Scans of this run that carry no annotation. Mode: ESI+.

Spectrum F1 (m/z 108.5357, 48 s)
strong (>30%): 87.0046 96.0094 105.0150
medium (5-30%): 86.0163

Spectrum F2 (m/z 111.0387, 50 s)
strong (>30%): 87.0017 88.0208 99.0102
medium (5-30%): 99.0913 99.1111

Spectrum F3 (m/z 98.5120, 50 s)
strong (>30%): 87.0054 88.0236 96.0090

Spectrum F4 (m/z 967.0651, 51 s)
strong (>30%): 303.1988 319.9241 640.9612 659.9733 732.4109 839.9401 922.0108 922.9987
medium (5-30%): 342.9008 357.0843 434.8548 440.0103 565.9548 597.6561 663.7271 781.4523 789.9778 829.7908

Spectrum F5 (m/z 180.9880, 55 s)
strong (>30%): 84.9594 95.9717 112.9748 113.9616 125.9636 139.0956 141.9587 143.9959 152.9967 157.9689 158.9800 159.9664 162.0096 164.0427 168.0464 177.9789
medium (5-30%): 161.0823

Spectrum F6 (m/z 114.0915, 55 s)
strong (>30%): 96.0205 114.0935
medium (5-30%): 90.0202 102.8747

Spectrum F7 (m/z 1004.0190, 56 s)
strong (>30%): 394.8271 574.8237 765.2828 943.9966 945.9827
medium (5-30%): 451.1724 505.0367 634.6359 733.8485 740.8172 846.0009 874.6583 890.7820 907.0530 944.9558 945.0070 946.0438 962.3718

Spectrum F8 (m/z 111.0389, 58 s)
strong (>30%): 78.0022 96.0069 97.0362 99.0138 108.0165
medium (5-30%): 99.9978 111.0394

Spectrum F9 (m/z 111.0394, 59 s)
strong (>30%): 87.0042 88.0208 90.0089 96.0087 97.0306 99.0102 100.0296 102.0317 104.9620 109.0354 111.0414
medium (5-30%): 90.9354

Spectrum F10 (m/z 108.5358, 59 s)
strong (>30%): 86.0070 87.0026 90.9506 96.0069 99.0933 100.1270 101.0122

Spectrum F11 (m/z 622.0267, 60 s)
strong (>30%): 163.1021 185.9617 246.9217 285.9503 331.9756 352.9532 362.8816 393.9744 408.8938 540.0067 554.7322 560.0121 562.9467 622.0202
medium (5-30%): 292.9239 446.8211 485.0940 534.8923

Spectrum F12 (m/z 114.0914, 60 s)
strong (>30%): 114.0899 114.1042
medium (5-30%): 114.0678

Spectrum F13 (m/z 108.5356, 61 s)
strong (>30%): 88.5139 89.5079 90.9463 96.0108 97.5153 98.5125
medium (5-30%): 102.8586

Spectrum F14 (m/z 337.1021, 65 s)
strong (>30%): 118.9622 251.1317 256.8820 276.0769 307.6948 319.0042 319.2918 320.2943 321.1701

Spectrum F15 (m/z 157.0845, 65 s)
strong (>30%): 97.0656 102.9696 132.9751 139.9622 139.9787 157.0840

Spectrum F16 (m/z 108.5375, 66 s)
strong (>30%): 86.0052 87.0055 89.9674 90.9430 96.0069 102.0960

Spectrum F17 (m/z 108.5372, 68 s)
strong (>30%): 87.0017 90.9468 95.0084

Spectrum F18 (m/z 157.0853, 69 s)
strong (>30%): 120.9828 157.0814
medium (5-30%): 128.9485

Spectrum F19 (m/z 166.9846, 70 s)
strong (>30%): 84.9604 108.0455 109.0313 116.9629 121.9753 125.1551 129.9528 129.9810 138.9903 139.9892 151.0971 153.0386 154.9628 155.9865 159.9642
medium (5-30%): 129.0343 166.9865

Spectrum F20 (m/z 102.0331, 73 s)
strong (>30%): 79.0187 84.9613 88.0248 97.0269 100.0336

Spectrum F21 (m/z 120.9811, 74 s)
strong (>30%): 84.9588 88.0302 97.0294 98.0296 102.0116 102.9692

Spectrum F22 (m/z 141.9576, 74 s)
strong (>30%): 83.0228 84.9576 87.9574 97.0665 102.9736 111.0393 113.0996 114.0890 125.0950 131.9728
medium (5-30%): 124.0145 141.9612

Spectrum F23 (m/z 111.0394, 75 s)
strong (>30%): 74.9753 88.0227 96.0069 99.0122 101.1401 106.9654
medium (5-30%): 107.9504

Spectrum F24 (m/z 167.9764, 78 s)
strong (>30%): 107.0497 130.9791 131.9455 139.9836 141.0556 151.0945
medium (5-30%): 150.9114

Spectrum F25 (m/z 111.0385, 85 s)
strong (>30%): 79.0184 87.0018 89.0177 96.0096 97.0323 98.0060 99.0156

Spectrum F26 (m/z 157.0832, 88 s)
strong (>30%): 139.0723 147.0149 157.0867
medium (5-30%): 84.9631 111.9672 141.0957

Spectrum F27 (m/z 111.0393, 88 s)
strong (>30%): 96.0089 99.0147
medium (5-30%): 87.0039 88.0190 97.0323 99.1250 105.0109

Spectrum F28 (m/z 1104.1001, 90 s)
strong (>30%): 181.0845 183.0999 184.1039 303.7668 926.7119 944.0001 1041.9254
medium (5-30%): 140.0680 181.7808 357.1220 458.8558 681.0156 687.1457 806.8797 810.9788 814.7252 961.8227 986.7725

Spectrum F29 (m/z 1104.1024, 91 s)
strong (>30%): 183.0982
medium (5-30%): 123.0600 139.8492 183.0588 184.1022 185.1114 191.9899 487.0353 710.6573 796.9551 846.9722 860.9373 904.7850 915.8449 943.9984 946.0129 967.5648 1018.9594

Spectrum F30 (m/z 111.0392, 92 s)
strong (>30%): 79.0156 87.0073 88.0208 99.0141 111.0393
medium (5-30%): 96.0069 97.0009

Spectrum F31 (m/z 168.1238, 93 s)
strong (>30%): 89.9373 102.9696 105.0354 111.0435 118.9665 125.0572 132.9475 142.0205 144.9613 151.0954 152.1055
medium (5-30%): 131.9523 160.8478

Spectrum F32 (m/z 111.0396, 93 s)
strong (>30%): 87.0055 88.0221 91.0264 96.0075 97.0275 98.0060 99.0115 106.0135 108.0186 108.9607 111.0394
medium (5-30%): 100.1350 107.8761 108.0764
weak (<5%): 81.0351

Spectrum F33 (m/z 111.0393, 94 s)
strong (>30%): 74.9754 77.9987 87.0055 99.0112 111.0373

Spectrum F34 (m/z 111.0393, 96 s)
strong (>30%): 87.0030 88.0078 88.0245 96.0097 97.0294 99.0135 105.0129 111.0372

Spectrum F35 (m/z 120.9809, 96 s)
strong (>30%): 79.0220 84.9607 102.9715 111.0351 120.9827

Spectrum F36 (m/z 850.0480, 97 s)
strong (>30%): 118.0877 215.0482 299.9159 319.9384 320.9169 383.0192 494.7917 543.9814 564.9717 623.6860 674.2935 683.0507 737.0020 768.2385 789.0061 807.9996 808.9816 850.0591

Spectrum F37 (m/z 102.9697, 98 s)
strong (>30%): 84.9575 88.0264 91.0586 101.1260

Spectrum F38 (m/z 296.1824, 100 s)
strong (>30%): 183.1002
medium (5-30%): 87.0406 161.0974 175.0999 218.9252 254.8593 255.9617 275.1855

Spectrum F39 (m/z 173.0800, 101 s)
strong (>30%): 114.0895 155.0678
medium (5-30%): 109.0644 141.9589

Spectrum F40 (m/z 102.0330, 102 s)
strong (>30%): 79.0203 88.0217
medium (5-30%): 91.0245 91.0416 97.0303

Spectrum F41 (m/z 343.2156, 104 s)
strong (>30%): 151.0971 163.0728 182.0866 183.0347 183.1027 184.1040 218.9048 225.9518 301.0291 326.8702 341.2649
medium (5-30%): 309.2798 324.9001 324.9932 334.0106
weak (<5%): 88.0861

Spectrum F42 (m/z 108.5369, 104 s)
strong (>30%): 98.5123
medium (5-30%): 87.0054 89.5079 91.9486 96.2779 97.5146 98.5578

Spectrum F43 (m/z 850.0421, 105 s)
strong (>30%): 240.9760 259.9401 266.9253 273.0431 311.1109 314.7964 321.2198 453.9212 519.0578 541.9869 546.7548 563.9836 610.8600 619.2262 637.5389 808.0005 809.0047
medium (5-30%): 257.0476

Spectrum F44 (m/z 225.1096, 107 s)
strong (>30%): 114.9506 181.0553 189.1278 225.1125
medium (5-30%): 97.9686 183.0966 191.0298 200.9758
weak (<5%): 109.0458

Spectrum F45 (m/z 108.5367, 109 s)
strong (>30%): 87.0055 96.0050 96.1044 98.0139 99.1072

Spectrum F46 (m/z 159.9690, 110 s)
strong (>30%): 95.0820 99.0775 113.0595 135.9324 139.9622 141.0870 159.9696
medium (5-30%): 97.9706 113.9661
weak (<5%): 132.9155

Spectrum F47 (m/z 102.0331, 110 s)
strong (>30%): 79.0256 88.0237 97.0281

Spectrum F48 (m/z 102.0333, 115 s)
strong (>30%): 79.0145 84.9594 88.0227 97.0274

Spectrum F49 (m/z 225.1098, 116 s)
strong (>30%): 95.0510 97.9686 129.9527 225.1093
medium (5-30%): 141.9588 209.1425 223.0922

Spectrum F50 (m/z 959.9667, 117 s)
strong (>30%): 189.0486 207.0692 279.0874 357.9002 367.1087 409.5051 435.0334 510.9736 567.8533 640.9517 777.4570 804.6794 910.1932 959.9612
medium (5-30%): 354.9803 628.9748 652.8486 948.2588

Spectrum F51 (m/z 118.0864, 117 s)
strong (>30%): 118.0864
medium (5-30%): 99.0419

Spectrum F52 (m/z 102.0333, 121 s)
strong (>30%): 79.0186 88.0284 97.0283 100.0316

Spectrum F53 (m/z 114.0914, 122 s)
strong (>30%): 114.0916
medium (5-30%): 113.0976 113.9660 113.9809 114.0707

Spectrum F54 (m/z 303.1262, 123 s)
strong (>30%): 75.0461 94.0440 113.0616 137.0598 178.1144 179.1080 213.0911
medium (5-30%): 138.0638 149.0079 164.1142 181.0634 191.1152 257.0319 262.0599 264.1332 280.9904 285.1209 301.2052

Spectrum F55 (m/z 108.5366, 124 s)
strong (>30%): 90.9469 91.0246 96.0090 100.1211

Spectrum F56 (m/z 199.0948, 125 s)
strong (>30%): 93.0730 155.0718 176.9701 177.9844 181.0795 183.1005 199.0934
medium (5-30%): 101.0582 139.0770 141.9542 163.0362 183.0644

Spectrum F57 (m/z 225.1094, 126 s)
strong (>30%): 109.0998 121.0703 153.0879 155.9742 159.9693 165.0195 182.9865 192.0314 201.9754 207.0607 209.0392 225.1063
medium (5-30%): 178.9750 200.9703 213.1723

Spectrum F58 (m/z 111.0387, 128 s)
strong (>30%): 74.9755 96.0090 99.0125 100.0356
medium (5-30%): 95.8707 99.9899 102.0298 102.1061

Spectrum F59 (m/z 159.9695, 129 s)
strong (>30%): 97.9697 108.9586 113.9596 141.9599 159.9722
medium (5-30%): 117.9560 120.9784 143.0672 144.0747
weak (<5%): 142.1437

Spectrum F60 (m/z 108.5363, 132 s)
strong (>30%): 87.0042 89.5045 97.5126 98.5106 105.5208

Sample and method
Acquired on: maXis
Sample: run type: blank; method: C18 positive ESI, maXis Q-TOF
Study: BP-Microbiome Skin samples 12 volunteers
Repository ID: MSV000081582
